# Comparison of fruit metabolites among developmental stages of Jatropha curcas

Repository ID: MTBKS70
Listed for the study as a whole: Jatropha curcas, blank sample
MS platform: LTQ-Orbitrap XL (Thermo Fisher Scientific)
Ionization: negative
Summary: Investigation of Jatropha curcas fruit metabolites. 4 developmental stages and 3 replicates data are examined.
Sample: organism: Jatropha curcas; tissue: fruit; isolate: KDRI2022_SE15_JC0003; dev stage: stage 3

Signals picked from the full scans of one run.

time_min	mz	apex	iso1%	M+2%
5.97	246.075	1.0e5	-	-
5.97	215.023	9.7e4	-	-
5.97	215.050	9.4e4	-	-
5.97	339.140	9.1e4	-	-
5.97	215.020	8.5e4	-	-
5.97	215.015	8.0e4	-	-
5.97	215.013	6.7e4	-	-
6.00	674.211	4.9e5	51	-
6.00	854.273	2.2e5	59	-
6.03	764.242	6.7e5	62	-
6.03	251.040	2.0e5	-	-
6.03	102.056	1.9e5	-	-
6.03	267.036	1.4e5	-	-
6.03	285.046	1.0e5	-	-
6.03	768.233	8.5e4	60	-
6.03	215.043	7.7e4	-	-
6.06	269.056	4.9e5	-	-
6.06	269.066	1.5e5	-	-
6.06	269.034	9.0e4	-	-
6.08	225.056	5.1e5	-	-
6.08	260.980	2.2e5	-	-
6.08	258.982	2.1e5	-	-
6.08	539.182	1.8e5	-	-
6.08	269.063	1.2e5	-	-
6.08	269.039	1.2e5	-	-
6.08	678.202	8.6e4	-	-
6.11	225.053	3.2e5	-	-
6.11	225.050	2.7e5	-	-
6.11	225.076	1.9e5	-	-
6.11	225.047	1.5e5	-	-
6.11	269.036	1.5e5	-	-
6.11	225.090	1.2e5	-	-
6.11	269.031	1.1e5	-	-
6.11	269.072	9.9e4	-	-
6.11	225.031	8.5e4	-	-
6.11	225.094	7.7e4	-	-
6.11	449.114	7.1e4	-	-
6.14	269.044	5.4e5	-	-
6.14	225.054	4.4e5	13	-
6.14	415.145	2.5e5	-	-
6.14	269.059	2.4e5	-	-
6.14	225.078	2.4e5	-	-
6.14	225.046	2.3e5	-	-
6.14	225.043	2.1e5	-	-
6.14	179.050	2.1e5	-	-
6.14	225.074	2.1e5	-	-
6.14	299.062	2.0e5	-	-
6.14	513.122	1.5e5	-	-
6.14	225.039	1.3e5	-	-
6.14	179.067	1.1e5	-	-
6.14	580.209	1.0e5	-	-
6.14	269.029	8.3e4	-	-
6.14	225.034	8.0e4	-	-
6.14	589.102	6.9e4	-	-
6.14	179.070	6.9e4	-	-
6.16	239.077	5.9e5	5	-
6.16	225.051	2.2e5	-	-
6.16	225.084	9.6e4	-	-
6.16	364.125	9.5e4	-	-
6.16	225.082	9.5e4	-	-
6.16	371.119	8.5e4	-	-
6.16	225.011	7.7e4	-	-
6.19	179.059	3.9e5	-	-
6.19	179.061	2.8e5	-	-
6.19	179.065	1.9e5	-	-
6.19	179.062	1.7e5	-	-
6.19	269.087	1.5e5	-	-
6.19	179.048	1.4e5	-	-
6.19	179.047	1.3e5	-	-
6.19	102.028	1.1e5	-	-
6.19	419.140	1.0e5	-	-
6.19	179.041	9.3e4	-	-
6.19	283.067	8.0e4	-	-
6.19	179.039	7.4e4	-	-
6.19	179.074	7.0e4	-	-
6.22	255.072	7.9e5	9	-
6.22	225.067	6.7e5	14	-
6.22	225.055	6.7e5	9	-
6.22	225.069	4.7e5	-	-
6.22	403.019	3.5e5	-	-
6.22	269.042	3.1e5	-	-
6.22	125.025	2.1e5	-	-
6.22	225.080	1.2e5	-	-
6.22	225.033	1.1e5	-	-
6.24	207.060	4.4e5	13	13
6.24	321.963	2.5e5	-	-
6.24	365.085	1.7e5	-	-
6.24	179.045	1.2e5	-	-
6.24	179.063	1.2e5	-	-
6.24	875.325	1.0e5	60	-
6.24	323.098	1.0e5	-	-
6.24	755.238	1.0e5	-	-
6.24	225.037	1.0e5	-	-
6.24	185.022	7.5e4	-	-
6.24	498.134	7.0e4	-	-
6.27	209.067	4.0e5	-	-
6.27	515.065	3.8e5	16	-
6.27	129.019	3.6e5	-	-
6.27	312.130	2.3e5	-	-
6.27	172.949	2.1e5	-	-
6.27	221.067	1.8e5	-	-
6.27	589.162	1.7e5	-	-
6.27	263.077	1.5e5	-	-
6.27	130.051	1.5e5	-	-
6.27	420.091	1.2e5	-	-
6.27	619.149	1.1e5	-	-
6.27	353.013	1.1e5	-	-
6.27	473.150	9.4e4	-	-
6.27	128.960	7.6e4	-	-
6.27	433.075	7.4e4	-	-
6.27	159.030	6.9e4	-	-
6.27	313.089	6.8e4	-	-
6.27	158.082	6.7e4	-	-
6.30	348.102	6.4e5	17	-
6.30	355.110	5.3e5	-	-
6.30	175.047	3.8e5	-	-
6.30	277.023	3.7e5	-	-
6.30	567.177	2.9e5	26	-
6.30	488.162	2.4e5	-	-
6.30	357.104	2.3e5	-	-
6.30	225.071	2.2e5	-	-
6.30	354.140	2.1e5	-	-
6.30	147.030	1.9e5	-	-
6.30	582.144	1.7e5	-	-
6.30	471.075	1.6e5	-	-
6.30	197.067	1.4e5	-	-
6.30	924.259	1.3e5	-	-
6.30	557.148	9.7e4	-	-
6.30	471.135	9.3e4	-	-
6.30	293.009	8.5e4	-	-
6.30	304.112	8.3e4	-	-
6.30	166.975	8.1e4	-	-
6.30	579.161	7.5e4	-	-
6.30	457.119	7.1e4	-	-
6.30	487.178	6.9e4	-	-
6.32	517.163	4.4e5	-	-
6.32	459.135	3.5e5	-	-
6.32	309.023	1.4e5	-	-
6.32	205.035	1.3e5	-	-
6.32	474.146	1.2e5	-	-
6.32	859.277	1.1e5	-	-
6.32	117.019	1.1e5	-	-
6.32	484.015	9.2e4	-	-
6.32	551.182	9.2e4	-	-
6.32	601.138	8.7e4	-	-
6.32	401.093	7.7e4	-	-
6.32	455.061	7.6e4	-	-
6.32	857.180	7.0e4	-	-
6.32	659.394	6.9e4	-	-
6.32	706.240	6.8e4	-	-
6.35	886.303	3.8e5	35	-
6.35	565.162	3.2e5	17	-
6.35	801.251	1.9e5	-	-
6.35	301.077	1.8e5	-	-
6.35	921.293	1.8e5	45	-
6.35	447.135	1.6e5	-	-
6.35	537.166	9.7e4	-	-
6.35	561.107	9.5e4	-	-
6.35	1153.292	8.6e4	-	-
6.35	297.083	8.2e4	-	-
6.35	356.120	7.9e4	-	-
6.38	639.198	7.8e5	29	-
6.38	1032.333	7.3e5	43	-
6.38	225.025	6.7e5	-	-
6.38	549.167	5.9e5	24	-
6.38	389.130	5.2e5	15	-
6.38	299.098	5.2e5	7	-
6.38	1123.317	2.6e5	41	-
6.38	981.313	1.7e5	-	-
6.38	732.207	1.6e5	-	-
6.38	593.156	1.4e5	-	-
6.38	343.088	1.3e5	-	-
6.38	1465.432	1.3e5	-	-
6.38	903.267	1.2e5	-	-
6.38	1228.421	9.5e4	-	-
6.38	539.138	8.7e4	-	-
6.38	484.139	6.7e4	-	-
6.40	1161.377	7.8e5	48	21
6.40	891.282	4.6e5	30	-
6.40	135.032	3.2e5	-	-
6.40	1413.956	2.8e5	17	-
6.40	1062.320	2.4e5	-	-
6.40	1403.433	1.1e5	-	-
6.40	1322.920	7.9e4	-	-
6.43	1412.452	6.9e5	108	-
6.43	1414.458	1.8e5	-	-
6.43	477.128	1.0e5	-	-
6.45	387.128	1.3e5	-	-
6.45	199.073	7.5e4	-	-
6.48	609.188	6.3e5	26	5
6.48	404.104	3.8e5	22	-
6.48	267.072	3.4e5	12	-
6.48	951.303	2.1e5	41	-
6.48	729.272	9.3e4	-	-
6.48	729.287	9.3e4	-	-
6.48	729.186	9.0e4	-	-
6.48	729.280	8.8e4	-	-
6.48	729.178	7.7e4	-	-
6.48	438.931	7.3e4	-	-
6.51	131.035	3.9e5	-	-
